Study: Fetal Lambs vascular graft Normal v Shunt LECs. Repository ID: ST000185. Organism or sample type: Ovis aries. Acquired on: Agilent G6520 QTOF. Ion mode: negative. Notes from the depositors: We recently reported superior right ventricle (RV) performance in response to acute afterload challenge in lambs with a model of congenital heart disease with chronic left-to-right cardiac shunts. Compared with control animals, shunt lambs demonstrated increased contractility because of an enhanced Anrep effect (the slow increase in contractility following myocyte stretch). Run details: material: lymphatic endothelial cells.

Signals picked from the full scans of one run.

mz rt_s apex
277.203 289 1.1e3
445.199 289 9.9e2
161.001 289 9.6e2
286.971 290 9.6e2
361.013 290 9.6e2
420.871 290 8.1e2
365.016 291 9.5e2
440.853 291 8.1e2
317.241 292 9.8e2
201.111 293 1.5e3
253.025 293 9.0e2
220.924 293 8.3e2
156.952 294 8.9e2
202.993 295 1.6e3
166.048 295 9.0e2
396.219 295 8.6e2
285.095 296 1.5e3
277.193 296 1.4e3
297.155 296 8.3e2
208.070 297 1.6e3
280.991 297 1.3e3
188.941 297 1.3e3
434.871 297 1.0e3
422.853 298 1.0e3
98.952 298 9.8e2
394.845 298 8.5e2
352.851 299 9.5e2
177.039 300 1.1e3
402.979 300 9.7e2
250.017 300 9.4e2
239.128 300 9.3e2
269.235 301 1.1e3
250.146 301 9.6e2
285.101 303 1.6e3
202.988 303 1.6e3
130.992 303 1.1e3
209.004 303 8.5e2
780.028 304 1.1e3
186.964 304 9.9e2
380.977 304 9.6e2
180.996 305 1.3e3
185.153 305 1.1e3
174.958 305 9.3e2
339.203 305 8.4e2
218.924 306 1.0e3
295.224 306 9.7e2
226.953 306 8.7e2
436.868 307 1.1e3
293.187 307 1.1e3
342.957 307 9.7e2
330.979 308 1.1e3
420.864 308 8.7e2
412.844 309 1.1e3
305.225 310 1.6e3
252.900 310 1.0e3
361.008 311 8.8e2
262.934 311 8.3e2
438.858 312 1.1e3
200.173 312 9.5e2
253.028 312 8.8e2
247.056 313 1.5e3
177.040 314 1.3e3
342.962 314 8.3e2
254.901 315 1.6e3
156.952 315 9.1e2
420.870 315 8.7e2
297.180 318 1.5e3
202.032 319 1.0e3
470.883 319 8.9e2
156.956 319 8.5e2
188.939 320 1.2e3
780.022 320 9.1e2
436.860 321 1.1e3
440.849 321 8.3e2
249.975 322 1.3e3
881.024 322 1.3e3
394.846 323 8.1e2
194.934 324 1.2e3
323.004 324 1.0e3
189.003 324 9.3e2
395.192 324 9.1e2
807.991 325 1.3e3
410.849 325 1.2e3
249.149 325 9.2e2
388.817 325 8.8e2
277.189 326 1.4e3
200.175 326 1.2e3
171.103 326 1.2e3
202.029 326 8.9e2
468.896 326 8.6e2
414.820 327 9.5e2
286.975 327 9.3e2
183.004 327 9.2e2
223.020 327 8.4e2
194.887 328 1.6e3
256.898 328 1.1e3
448.886 328 1.0e3
297.182 329 1.6e3
365.019 329 9.0e2
434.885 329 8.5e2
297.238 330 1.5e3
177.043 330 1.1e3
445.199 330 1.0e3
194.984 330 1.0e3
138.869 331 8.9e2
176.986 332 9.5e2
330.980 332 9.0e2
424.840 333 1.2e3
188.938 334 1.4e3
295.231 334 9.9e2
277.199 334 9.6e2
230.986 335 1.2e3
297.242 335 1.1e3
121.032 336 1.6e3
412.847 336 1.2e3
174.956 336 9.8e2
165.000 337 1.4e3
187.009 337 1.3e3
136.871 338 1.2e3
436.868 339 1.2e3
178.865 339 8.2e2
194.937 340 1.5e3
252.903 340 1.4e3
201.114 340 1.3e3
412.840 340 1.0e3
156.950 340 9.7e2
1176.235 340 9.4e2
361.013 340 8.0e2
161.003 341 8.2e2
180.996 342 1.3e3
165.002 342 1.1e3
264.930 342 8.1e2
544.963 343 1.0e3
213.185 343 9.5e2
186.969 343 8.7e2
727.991 343 8.3e2
258.916 344 1.0e3
414.815 345 1.1e3
317.210 345 8.2e2
247.055 346 1.3e3
173.960 346 1.1e3
152.037 347 8.8e2
158.918 347 8.3e2
269.246 348 1.2e3
470.879 349 9.0e2
446.883 349 8.1e2
313.188 350 1.5e3
882.997 350 1.3e3
176.929 350 1.1e3
881.018 351 1.4e3
908.053 351 1.2e3
394.845 351 1.0e3
222.026 351 8.7e2
196.877 352 1.1e3
396.843 352 1.0e3
297.244 352 9.9e2
249.151 352 9.3e2
174.958 352 9.1e2
213.184 352 8.4e2
249.975 353 1.3e3
218.928 353 1.0e3
230.984 354 1.4e3
208.071 354 1.3e3
98.952 354 1.1e3
323.007 354 1.1e3
293.185 355 1.4e3
434.883 355 1.1e3
484.940 355 9.6e2
237.078 355 9.3e2
204.909 355 8.0e2
185.154 356 1.3e3
177.040 356 1.0e3
486.937 356 9.5e2
187.006 357 1.6e3
295.231 357 1.2e3
280.988 357 1.1e3
1016.984 357 9.5e2
414.824 357 9.3e2
269.242 357 9.2e2
262.931 357 8.0e2
277.202 359 8.2e2
138.019 362 1.5e3
278.946 362 9.9e2
317.079 362 9.3e2
271.169 362 8.6e2
271.083 362 8.5e2
121.030 363 1.6e3
1040.037 363 1.4e3
130.990 363 1.2e3
264.928 363 1.0e3
396.218 364 9.6e2
365.020 364 9.5e2
446.900 364 9.0e2
486.945 364 8.7e2
424.839 365 1.2e3
208.935 365 9.2e2
171.102 366 9.7e2
187.009 367 1.4e3
414.834 367 8.6e2
319.230 368 1.6e3
422.850 368 1.0e3
165.002 369 1.4e3
172.830 369 1.0e3
160.916 369 8.7e2
189.001 369 8.2e2
188.939 370 1.5e3
218.926 370 1.0e3
241.972 370 8.9e2
351.234 370 8.2e2
402.972 370 8.1e2
434.881 371 1.0e3
168.836 371 9.5e2
191.012 371 8.7e2
208.070 372 1.4e3
544.962 372 1.0e3
174.955 372 9.1e2
301.216 372 8.7e2
445.194 373 1.5e3
691.975 373 1.4e3
237.083 373 9.4e2
130.992 374 1.5e3
192.883 374 1.4e3
202.030 374 1.3e3
134.976 374 1.1e3
352.852 374 9.8e2
223.022 374 9.3e2
250.146 374 8.4e2
1161.971 374 8.2e2
269.246 375 1.1e3
236.005 375 9.5e2
250.020 375 8.5e2
176.988 376 1.3e3
445.185 376 1.2e3
253.025 376 1.2e3
446.895 376 8.3e2
412.845 377 1.3e3
134.874 377 1.2e3
420.868 377 1.1e3
263.990 377 8.2e2
313.183 378 1.6e3
194.886 378 1.5e3
363.006 378 8.4e2
424.844 379 1.3e3
361.009 379 1.1e3
189.003 379 8.6e2
299.011 379 8.4e2
498.880 379 8.4e2
249.975 380 1.4e3
396.851 380 1.1e3
271.169 380 9.7e2
286.978 380 8.8e2
432.898 380 8.3e2
276.946 381 1.5e3
160.916 381 1.0e3
881.025 382 1.7e3
293.184 382 1.5e3
438.856 382 1.4e3
170.832 382 1.2e3
277.204 382 1.2e3
185.153 382 1.1e3
406.867 382 1.1e3
241.976 382 1.1e3
158.126 382 1.1e3
186.965 382 9.8e2
484.940 382 9.3e2
161.004 383 9.6e2
192.881 384 1.4e3
882.998 384 1.3e3
305.215 385 1.6e3
424.837 385 1.1e3
223.023 385 1.0e3
209.005 385 8.9e2
249.152 386 1.4e3
216.925 386 1.2e3
486.945 386 8.8e2
335.223 387 9.6e2
444.938 387 8.9e2
544.966 387 8.4e2
440.851 387 8.1e2
436.861 388 1.4e3
422.848 388 1.3e3
392.848 388 8.3e2
277.200 389 1.1e3
396.217 389 1.1e3
180.860 389 9.2e2
330.980 389 8.7e2
317.078 389 8.3e2
280.236 390 1.5e3
121.033 390 1.4e3
855.980 390 1.2e3
257.152 390 9.1e2
484.934 390 8.1e2
252.902 391 1.5e3
406.864 391 1.3e3
143.019 391 1.0e3
255.025 391 8.9e2
141.022 396 9.6e2
134.979 396 8.7e2
188.946 398 1.2e3
412.844 402 1.2e3
342.961 402 9.8e2
1036.075 402 9.1e2
408.863 403 1.5e3
780.030 403 9.4e2
1042.038 403 8.7e2
160.915 403 8.2e2
194.934 404 1.6e3
305.217 404 1.6e3
129.092 404 1.4e3
203.019 404 1.3e3
256.900 404 1.2e3
177.040 404 1.2e3
1161.973 404 8.7e2
1032.989 404 8.6e2
330.980 404 8.2e2
448.891 404 8.1e2
194.893 405 1.4e3
252.901 405 1.1e3
202.028 405 9.9e2
174.952 405 9.9e2
176.929 405 9.1e2
446.888 405 8.6e2
254.903 406 1.6e3
119.976 406 1.1e3
339.202 406 1.1e3
196.879 406 1.1e3
176.985 406 1.0e3
470.899 406 1.0e3
482.942 406 8.8e2
186.967 407 1.0e3
396.847 407 1.0e3
222.024 407 8.7e2
1016.991 407 8.6e2
230.984 408 1.1e3
185.156 408 1.0e3
420.873 408 9.7e2
444.938 408 9.1e2
434.879 408 9.0e2
293.184 409 1.4e3
172.830 410 9.3e2
319.230 411 1.6e3
285.101 411 1.3e3
445.184 411 1.1e3
855.981 411 9.5e2
365.017 411 9.2e2
255.027 411 9.0e2
420.862 411 9.0e2
706.993 412 1.6e3
436.864 412 1.1e3
277.200 412 1.0e3
498.878 412 9.6e2
336.901 412 8.2e2
249.973 413 1.5e3
235.181 413 1.1e3
352.856 413 8.3e2
220.924 413 8.3e2
468.892 414 8.9e2
253.029 415 9.9e2
1032.982 415 9.8e2
241.972 415 9.1e2
121.031 416 1.5e3
365.021 416 9.7e2
727.993 416 8.5e2
460.913 416 8.2e2
361.007 417 9.1e2
249.978 419 1.2e3
196.878 419 1.1e3
184.961 419 1.1e3
969.003 420 1.5e3
445.194 420 9.5e2
208.935 420 9.1e2
482.933 420 8.7e2
176.987 420 8.5e2
138.941 420 8.3e2
285.040 421 9.6e2
293.187 422 1.2e3
230.989 422 1.1e3
134.974 422 9.3e2
1006.023 422 9.2e2
1008.024 423 1.6e3
164.999 423 1.5e3
280.237 423 1.4e3
252.903 423 1.2e3
98.951 423 1.1e3
269.245 423 1.1e3
486.942 423 8.9e2
137.001 423 8.9e2
177.039 424 1.3e3
186.965 424 1.3e3
335.223 424 1.0e3
404.988 424 8.1e2
202.031 425 1.3e3
420.867 425 9.3e2
138.019 426 1.4e3
339.200 426 1.3e3
691.975 426 1.3e3
271.084 426 9.4e2
365.016 426 8.6e2
1016.985 427 1.2e3
170.832 427 1.2e3
